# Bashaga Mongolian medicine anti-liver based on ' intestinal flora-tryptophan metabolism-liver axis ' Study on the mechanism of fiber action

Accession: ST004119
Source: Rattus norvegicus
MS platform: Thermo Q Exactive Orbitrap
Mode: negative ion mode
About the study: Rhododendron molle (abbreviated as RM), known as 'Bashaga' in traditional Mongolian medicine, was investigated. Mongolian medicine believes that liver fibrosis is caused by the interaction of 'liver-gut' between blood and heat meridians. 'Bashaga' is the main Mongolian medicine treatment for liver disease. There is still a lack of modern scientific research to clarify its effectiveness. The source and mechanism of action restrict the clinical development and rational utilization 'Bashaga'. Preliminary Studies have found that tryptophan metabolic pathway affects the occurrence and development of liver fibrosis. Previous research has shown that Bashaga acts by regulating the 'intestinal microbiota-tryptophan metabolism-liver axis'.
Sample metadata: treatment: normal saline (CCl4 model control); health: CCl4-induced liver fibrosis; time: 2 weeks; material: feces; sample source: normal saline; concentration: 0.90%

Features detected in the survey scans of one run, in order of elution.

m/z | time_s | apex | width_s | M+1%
310.864 | 44 | 2.4e4 | 24 | -
207.878 | 44 | 2.0e4 | 28 | -
247.892 | 46 | 2.0e5 | 52 | -
159.886 | 46 | 2.3e4 | 41 | -
375.844 | 46 | 2.2e4 | 39 | -
129.018 | 46 | 2.1e4 | 22 | -
298.733 | 46 | 2.0e4 | 15 | -
245.904 | 49 | 4.0e4 | 11 | -
290.854 | 51 | 3.6e4 | 13 | -
178.883 | 51 | 2.8e4 | 39 | -
292.896 | 55 | 4.7e5 | 13 | -
136.891 | 55 | 3.0e5 | 10 | -
320.886 | 55 | 8.7e4 | 41 | -
197.889 | 55 | 7.0e4 | 45 | -
156.962 | 57 | 3.4e5 | 10 | -
344.889 | 57 | 1.7e5 | 12 | -
361.891 | 57 | 1.2e5 | 8 | -
391.884 | 57 | 1.0e5 | 6 | -
387.873 | 57 | 5.8e4 | 15 | -
298.884 | 59 | 4.6e5 | 8 | -
389.887 | 59 | 4.3e5 | 8 | -
322.917 | 59 | 4.2e5 | 8 | -
281.917 | 59 | 4.0e5 | 8 | -
476.920 | 59 | 3.8e5 | 10 | -
376.910 | 59 | 3.4e5 | 8 | -
270.943 | 59 | 3.1e5 | 8 | -
147.973 | 59 | 2.8e5 | 10 | -
234.935 | 59 | 2.8e5 | 8 | -
503.867 | 59 | 2.5e5 | 8 | -
266.925 | 59 | 1.8e5 | 8 | -
307.924 | 59 | 1.8e5 | 8 | -
428.841 | 59 | 1.7e5 | 12 | -
458.870 | 59 | 1.6e5 | 8 | -
293.944 | 61 | 4.6e5 | 8 | -
306.909 | 61 | 2.0e5 | 12 | -
278.915 | 61 | 2.0e5 | 8 | -
131.978 | 61 | 1.7e5 | 6 | -
150.946 | 61 | 1.6e5 | 17 | -
278.908 | 61 | 1.4e5 | 8 | -
443.909 | 61 | 1.3e5 | 8 | -
294.880 | 61 | 1.1e5 | 8 | -
456.859 | 63 | 4.7e5 | 6 | -
100.932 | 63 | 4.7e5 | 13 | -
225.897 | 63 | 4.6e5 | 15 | -
129.935 | 63 | 3.9e5 | 10 | -
526.842 | 63 | 2.1e5 | 8 | -
113.925 | 63 | 2.0e5 | 15 | -
459.871 | 63 | 1.5e5 | 12 | -
228.969 | 63 | 1.4e5 | 10 | -
158.984 | 63 | 1.2e5 | 12 | -
178.948 | 63 | 7.4e4 | 12 | -
102.987 | 63 | 6.5e4 | 8 | -
362.941 | 65 | 4.2e5 | 8 | -
343.892 | 65 | 3.2e5 | 19 | -
345.889 | 65 | 7.3e4 | 13 | -
433.874 | 65 | 6.7e4 | 15 | -
262.919 | 65 | 4.6e4 | 15 | -
190.928 | 68 | 4.0e5 | 11 | -
173.104 | 68 | 3.3e5 | 9 | -
281.924 | 68 | 1.6e5 | 11 | -
241.092 | 68 | 1.3e5 | 9 | -
145.097 | 68 | 1.1e5 | 9 | -
154.061 | 70 | 4.3e5 | 11 | -
104.034 | 70 | 3.5e5 | 6 | -
162.939 | 70 | 3.0e5 | 6 | -
203.140 | 72 | 2.2e5 | 6 | -
291.156 | 72 | 1.6e5 | 11 | -
172.957 | 72 | 1.5e5 | 9 | -
307.151 | 72 | 1.5e5 | 13 | -
181.897 | 72 | 1.1e5 | 6 | -
154.946 | 72 | 1.1e5 | 9 | -
241.012 | 74 | 4.7e5 | 10 | -
124.006 | 74 | 4.7e5 | 8 | -
122.893 | 74 | 4.6e5 | 10 | -
196.028 | 74 | 4.3e5 | 10 | -
238.048 | 74 | 3.9e5 | 8 | -
259.816 | 74 | 3.8e5 | 10 | -
367.105 | 74 | 3.6e5 | 6 | -
127.869 | 74 | 3.6e5 | 8 | -
381.109 | 74 | 3.5e5 | 13 | -
175.072 | 74 | 3.3e5 | 8 | -
355.118 | 74 | 3.2e5 | 8 | -
302.136 | 74 | 3.2e5 | 10 | -
168.027 | 74 | 3.2e5 | 6 | -
157.061 | 74 | 3.1e5 | 10 | -
390.152 | 74 | 2.9e5 | 11 | -
157.862 | 74 | 2.9e5 | 10 | -
221.842 | 74 | 2.9e5 | 8 | -
204.004 | 74 | 2.8e5 | 6 | -
334.126 | 74 | 2.5e5 | 10 | -
259.022 | 74 | 2.5e5 | 10 | -
242.051 | 74 | 2.5e5 | 10 | -
204.087 | 74 | 2.5e5 | 21 | -
242.080 | 74 | 2.4e5 | 8 | -
154.017 | 74 | 2.3e5 | 10 | -
269.941 | 74 | 2.2e5 | 10 | -
141.867 | 74 | 2.2e5 | 13 | -
232.093 | 74 | 1.9e5 | 8 | -
194.905 | 74 | 1.8e5 | 8 | -
202.083 | 74 | 1.7e5 | 10 | -
261.073 | 74 | 1.7e5 | 13 | -
159.859 | 74 | 1.7e5 | 8 | -
227.115 | 74 | 1.4e5 | 8 | -
319.115 | 74 | 1.4e5 | 10 | -
284.125 | 74 | 1.3e5 | 15 | -
253.056 | 74 | 1.2e5 | 8 | -
126.880 | 74 | 1.1e5 | 6 | -
287.136 | 74 | 1.1e5 | 17 | -
325.108 | 74 | 1.0e5 | 8 | -
222.098 | 74 | 1.0e5 | 8 | -
335.157 | 74 | 9.6e4 | 8 | -
307.115 | 74 | 9.0e4 | 8 | -
306.999 | 76 | 4.4e5 | 10 | -
202.071 | 76 | 4.3e5 | 15 | -
235.942 | 76 | 4.2e5 | 8 | -
247.040 | 76 | 3.7e5 | 8 | -
256.050 | 76 | 3.0e5 | 8 | -
275.054 | 76 | 2.8e5 | 8 | -
162.076 | 76 | 2.4e5 | 10 | -
240.018 | 76 | 2.4e5 | 10 | -
236.034 | 76 | 2.0e5 | 8 | -
333.059 | 76 | 2.0e5 | 10 | -
245.034 | 76 | 1.9e5 | 6 | -
243.062 | 76 | 1.9e5 | 15 | -
446.178 | 76 | 1.9e5 | 10 | -
313.950 | 76 | 1.8e5 | 10 | -
205.082 | 76 | 1.7e5 | 8 | -
245.971 | 76 | 1.6e5 | 10 | -
232.046 | 76 | 1.6e5 | 13 | -
286.061 | 76 | 1.5e5 | 10 | -
217.047 | 76 | 1.5e5 | 10 | -
241.793 | 76 | 1.3e5 | 8 | -
321.130 | 76 | 1.2e5 | 21 | -
362.157 | 76 | 1.1e5 | 8 | -
381.086 | 76 | 1.1e5 | 8 | -
167.996 | 76 | 9.8e4 | 8 | -
400.147 | 76 | 9.4e4 | 15 | -
171.005 | 76 | 8.2e4 | 8 | -
255.029 | 76 | 7.7e4 | 8 | -
275.125 | 76 | 7.2e4 | 17 | -
180.033 | 78 | 4.3e5 | 8 | -
349.072 | 78 | 4.0e5 | 6 | -
270.959 | 78 | 4.0e5 | 13 | -
231.018 | 78 | 3.4e5 | 8 | -
150.970 | 78 | 3.4e5 | 10 | -
182.012 | 78 | 3.3e5 | 10 | -
222.991 | 78 | 3.3e5 | 17 | -
155.865 | 78 | 3.2e5 | 13 | -
248.971 | 78 | 3.1e5 | 10 | -
168.980 | 78 | 3.1e5 | 10 | -
209.066 | 78 | 3.0e5 | 8 | -
155.001 | 78 | 2.6e5 | 8 | -
201.920 | 78 | 2.2e5 | 13 | -
210.007 | 78 | 2.2e5 | 8 | -
242.034 | 78 | 2.1e5 | 8 | -
280.104 | 78 | 1.8e5 | 8 | -
195.007 | 78 | 1.7e5 | 8 | -
110.984 | 78 | 1.6e5 | 10 | -
330.131 | 78 | 1.5e5 | 8 | -
157.013 | 78 | 1.5e5 | 13 | -
321.963 | 78 | 1.5e5 | 10 | -
171.946 | 78 | 1.5e5 | 13 | -
273.121 | 78 | 1.4e5 | 6 | -
244.166 | 78 | 1.3e5 | 8 | -
188.002 | 78 | 1.3e5 | 6 | -
272.045 | 78 | 1.3e5 | 8 | -
209.023 | 78 | 1.2e5 | 8 | -
288.953 | 78 | 1.2e5 | 8 | -
315.980 | 78 | 1.2e5 | 10 | -
143.864 | 78 | 1.2e5 | 13 | -
273.146 | 78 | 1.2e5 | 13 | -
250.093 | 78 | 1.1e5 | 17 | -
210.044 | 78 | 1.1e5 | 8 | -
181.071 | 78 | 1.1e5 | 17 | -
270.065 | 78 | 1.1e5 | 13 | -
199.072 | 78 | 1.1e5 | 15 | -
272.008 | 78 | 1.1e5 | 8 | -
124.890 | 78 | 1.1e5 | 10 | -
276.030 | 78 | 1.1e5 | 8 | -
148.909 | 78 | 9.6e4 | 8 | -
123.901 | 78 | 9.1e4 | 10 | -
270.029 | 78 | 8.2e4 | 8 | -
239.077 | 78 | 7.8e4 | 10 | -
189.087 | 78 | 6.8e4 | 17 | -
302.101 | 78 | 6.1e4 | 8 | -
317.055 | 78 | 6.0e4 | 8 | -
196.894 | 78 | 6.0e4 | 8 | -
278.034 | 78 | 6.0e4 | 17 | -
311.884 | 80 | 4.6e5 | 8 | -
309.887 | 80 | 4.4e5 | 8 | -
143.034 | 80 | 4.0e5 | 17 | -
178.071 | 80 | 3.9e5 | 10 | -
237.933 | 80 | 3.3e5 | 8 | -
138.970 | 80 | 3.1e5 | 6 | -
286.954 | 80 | 2.7e5 | 13 | -
210.991 | 80 | 2.6e5 | 13 | -
221.077 | 80 | 2.6e5 | 8 | -
237.018 | 80 | 2.3e5 | 13 | -
316.071 | 80 | 2.2e5 | 8 | -
199.028 | 80 | 2.1e5 | 8 | -
187.019 | 80 | 2.1e5 | 8 | -
277.973 | 80 | 1.7e5 | 8 | -
152.995 | 80 | 1.7e5 | 8 | -
285.029 | 80 | 1.5e5 | 10 | -
233.078 | 80 | 1.4e5 | 15 | -
255.018 | 80 | 1.3e5 | 13 | -
229.002 | 80 | 1.2e5 | 8 | -
212.023 | 80 | 1.2e5 | 13 | -
253.014 | 80 | 1.1e5 | 17 | -
206.996 | 80 | 1.0e5 | 21 | -
240.054 | 80 | 1.0e5 | 10 | -
272.062 | 80 | 1.0e5 | 10 | -
426.126 | 80 | 1.0e5 | 10 | -
221.023 | 80 | 9.6e4 | 17 | -
190.071 | 80 | 9.3e4 | 21 | -
323.978 | 80 | 9.0e4 | 13 | -
172.008 | 80 | 8.9e4 | 17 | -
200.056 | 80 | 8.8e4 | 19 | -
231.967 | 80 | 8.3e4 | 13 | -
257.034 | 80 | 7.9e4 | 13 | -
187.072 | 80 | 7.6e4 | 10 | -
293.968 | 80 | 7.0e4 | 8 | -
228.062 | 80 | 5.9e4 | 17 | -
160.061 | 82 | 4.1e5 | 13 | -
437.097 | 82 | 3.8e5 | 8 | -
516.205 | 82 | 3.5e5 | 6 | -
498.115 | 82 | 3.0e5 | 8 | -
180.980 | 82 | 2.3e5 | 10 | -
439.087 | 82 | 1.7e5 | 8 | -
517.141 | 82 | 1.6e5 | 8 | -
380.924 | 82 | 1.5e5 | 15 | -
246.109 | 82 | 1.3e5 | 10 | -
291.953 | 82 | 1.1e5 | 8 | -
375.060 | 82 | 9.0e4 | 13 | -
170.045 | 82 | 8.8e4 | 15 | -
125.023 | 82 | 8.7e4 | 19 | -
250.998 | 82 | 7.1e4 | 11 | -
135.029 | 82 | 6.8e4 | 8 | -
281.088 | 84 | 4.4e5 | 11 | -
441.034 | 84 | 4.2e5 | 11 | -
139.006 | 84 | 3.6e5 | 13 | -
439.075 | 84 | 3.4e5 | 8 | -
263.077 | 84 | 3.1e5 | 11 | -
247.962 | 84 | 2.7e5 | 13 | -
440.026 | 84 | 2.3e5 | 11 | -
173.056 | 84 | 2.2e5 | 13 | -
486.032 | 84 | 1.8e5 | 11 | -
284.045 | 84 | 1.6e5 | 15 | -
222.007 | 84 | 1.4e5 | 11 | -
455.102 | 84 | 1.3e5 | 6 | -
323.099 | 84 | 1.0e5 | 13 | -
458.024 | 84 | 1.0e5 | 8 | -
362.990 | 84 | 1.0e5 | 11 | -
544.074 | 84 | 9.1e4 | 8 | -
372.141 | 84 | 6.7e4 | 11 | -
345.050 | 84 | 6.5e4 | 13 | -
415.109 | 84 | 5.8e4 | 11 | -
159.975 | 84 | 4.8e4 | 15 | -
116.931 | 84 | 4.5e4 | 44 | -
181.017 | 87 | 4.6e5 | 8 | -
237.061 | 87 | 4.5e5 | 11 | -
307.072 | 87 | 4.5e5 | 11 | -
207.050 | 87 | 4.4e5 | 8 | -
177.040 | 87 | 4.3e5 | 13 | -
311.099 | 87 | 4.1e5 | 11 | -
252.018 | 87 | 4.1e5 | 15 | -
274.105 | 87 | 3.5e5 | 11 | -
146.056 | 87 | 2.5e5 | 8 | -
519.157 | 87 | 2.5e5 | 11 | -
579.178 | 87 | 2.4e5 | 6 | -
539.139 | 87 | 2.3e5 | 19 | 20
169.017 | 87 | 2.2e5 | 15 | -
417.125 | 87 | 2.1e5 | 8 | -
327.094 | 87 | 2.1e5 | 15 | -
253.002 | 87 | 1.9e5 | 11 | -
267.072 | 87 | 1.7e5 | 11 | -
248.078 | 87 | 1.7e5 | 11 | -
262.057 | 87 | 1.7e5 | 11 | -
211.028 | 87 | 1.7e5 | 11 | -
193.017 | 87 | 1.6e5 | 11 | -
489.147 | 87 | 1.6e5 | 8 | -
234.062 | 87 | 1.5e5 | 15 | -
251.077 | 87 | 1.5e5 | 15 | -
292.104 | 87 | 1.4e5 | 8 | -
224.023 | 87 | 1.4e5 | 17 | -
443.141 | 87 | 1.4e5 | 8 | -
167.001 | 87 | 1.4e5 | 11 | -
204.051 | 87 | 1.3e5 | 11 | -
236.077 | 87 | 1.3e5 | 19 | -
218.067 | 87 | 1.2e5 | 11 | -
428.141 | 87 | 1.2e5 | 8 | -
457.120 | 87 | 1.1e5 | 15 | -
254.034 | 87 | 1.1e5 | 15 | -
267.018 | 87 | 1.0e5 | 8 | -
230.078 | 87 | 1.0e5 | 11 | -
239.023 | 87 | 9.5e4 | 13 | -
152.001 | 87 | 9.5e4 | 13 | -
401.130 | 87 | 9.4e4 | 11 | -
174.040 | 87 | 9.2e4 | 8 | -
191.055 | 87 | 8.9e4 | 19 | -
194.012 | 87 | 8.8e4 | 13 | -
329.054 | 87 | 8.7e4 | 6 | -
319.000 | 87 | 8.7e4 | 11 | -
601.129 | 87 | 8.3e4 | 11 | -
271.013 | 87 | 8.0e4 | 11 | -
262.093 | 87 | 7.9e4 | 11 | -
223.082 | 87 | 7.8e4 | 8 | -
203.013 | 87 | 7.6e4 | 11 | -
266.034 | 87 | 7.3e4 | 11 | -
176.056 | 87 | 6.9e4 | 25 | -
355.089 | 87 | 6.8e4 | 21 | -
112.984 | 87 | 6.4e4 | 24 | -
294.029 | 87 | 6.4e4 | 23 | -
454.005 | 87 | 6.4e4 | 15 | -
382.136 | 87 | 6.1e4 | 15 | -
364.172 | 87 | 5.9e4 | 8 | -
320.008 | 87 | 5.8e4 | 13 | -
483.100 | 87 | 5.8e4 | 13 | -
233.066 | 87 | 4.6e4 | 11 | -
238.039 | 87 | 4.2e4 | 23 | -
238.129 | 89 | 4.6e5 | 8 | -
327.561 | 89 | 4.6e5 | 11 | 22
182.056 | 89 | 4.6e5 | 8 | -
237.066 | 89 | 4.5e5 | 8 | -
335.092 | 89 | 3.9e5 | 11 | -
665.215 | 89 | 3.2e5 | 11 | 28
220.039 | 89 | 3.1e5 | 8 | -
445.131 | 89 | 3.1e5 | 11 | -
171.040 | 89 | 2.9e5 | 9 | -
282.029 | 89 | 2.6e5 | 11 | -
243.098 | 89 | 2.5e5 | 8 | -
189.062 | 89 | 2.4e5 | 8 | -
483.136 | 89 | 2.4e5 | 9 | -
379.136 | 89 | 2.3e5 | 8 | -
589.162 | 89 | 2.3e5 | 11 | -
174.076 | 89 | 2.3e5 | 13 | -
253.119 | 89 | 2.2e5 | 8 | -
459.136 | 89 | 2.1e5 | 11 | -
173.092 | 89 | 2.1e5 | 11 | -
247.093 | 89 | 2.0e5 | 8 | -
306.113 | 89 | 2.0e5 | 9 | -
621.097 | 89 | 2.0e5 | 11 | -
285.022 | 89 | 2.0e5 | 11 | -
318.131 | 89 | 2.0e5 | 11 | -
244.094 | 89 | 1.9e5 | 8 | -
471.136 | 89 | 1.8e5 | 8 | -
711.220 | 89 | 1.8e5 | 8 | -
253.093 | 89 | 1.7e5 | 8 | -
267.099 | 89 | 1.7e5 | 6 | -
138.066 | 89 | 1.7e5 | 9 | -
219.051 | 89 | 1.6e5 | 8 | -
344.083 | 89 | 1.6e5 | 13 | -
225.099 | 89 | 1.5e5 | 11 | -
333.131 | 89 | 1.4e5 | 11 | -
305.135 | 89 | 1.3e5 | 11 | -
473.152 | 89 | 1.3e5 | 11 | -
486.158 | 89 | 1.3e5 | 9 | -
383.120 | 89 | 1.3e5 | 8 | -
231.098 | 89 | 1.2e5 | 11 | -
152.011 | 89 | 1.2e5 | 6 | -
337.078 | 89 | 1.2e5 | 11 | -
827.267 | 89 | 1.2e5 | 8 | -
299.098 | 89 | 1.0e5 | 8 | -
728.210 | 89 | 9.9e4 | 11 | -
283.103 | 89 | 9.2e4 | 11 | -
275.089 | 89 | 9.2e4 | 8 | -
296.073 | 89 | 8.9e4 | 8 | -
129.018 | 89 | 8.4e4 | 13 | -
343.995 | 89 | 8.2e4 | 11 | -
238.976 | 89 | 8.1e4 | 9 | -
425.130 | 89 | 7.9e4 | 11 | -
593.157 | 89 | 7.8e4 | 11 | -
188.092 | 89 | 7.7e4 | 9 | -
485.152 | 89 | 7.6e4 | 11 | -
216.099 | 89 | 7.5e4 | 15 | -
327.204 | 89 | 7.5e4 | 9 | -
117.018 | 89 | 7.2e4 | 11 | -
371.120 | 89 | 7.1e4 | 6 | -
237.007 | 89 | 7.0e4 | 8 | -
327.131 | 89 | 6.9e4 | 9 | -
289.104 | 89 | 6.8e4 | 9 | -
429.124 | 89 | 6.7e4 | 11 | -
232.082 | 89 | 6.2e4 | 19 | -
603.177 | 89 | 6.1e4 | 9 | -
506.136 | 89 | 6.0e4 | 8 | -
278.045 | 89 | 5.9e4 | 11 | -
280.013 | 89 | 5.8e4 | 8 | -
383.052 | 89 | 5.7e4 | 9 | -
160.024 | 89 | 5.6e4 | 15 | -
216.013 | 89 | 5.4e4 | 60 | -
458.061 | 89 | 5.0e4 | 20 | -
234.008 | 89 | 4.5e4 | 19 | -
139.050 | 91 | 4.2e5 | 9 | -
338.110 | 91 | 1.4e5 | 11 | -
187.860 | 93 | 1.8e5 | 34 | -
189.857 | 93 | 1.3e5 | 19 | -
216.876 | 93 | 1.1e5 | 9 | -
344.947 | 93 | 8.9e4 | 15 | -
214.879 | 95 | 3.7e5 | 32 | -
146.965 | 95 | 3.2e5 | 34 | -
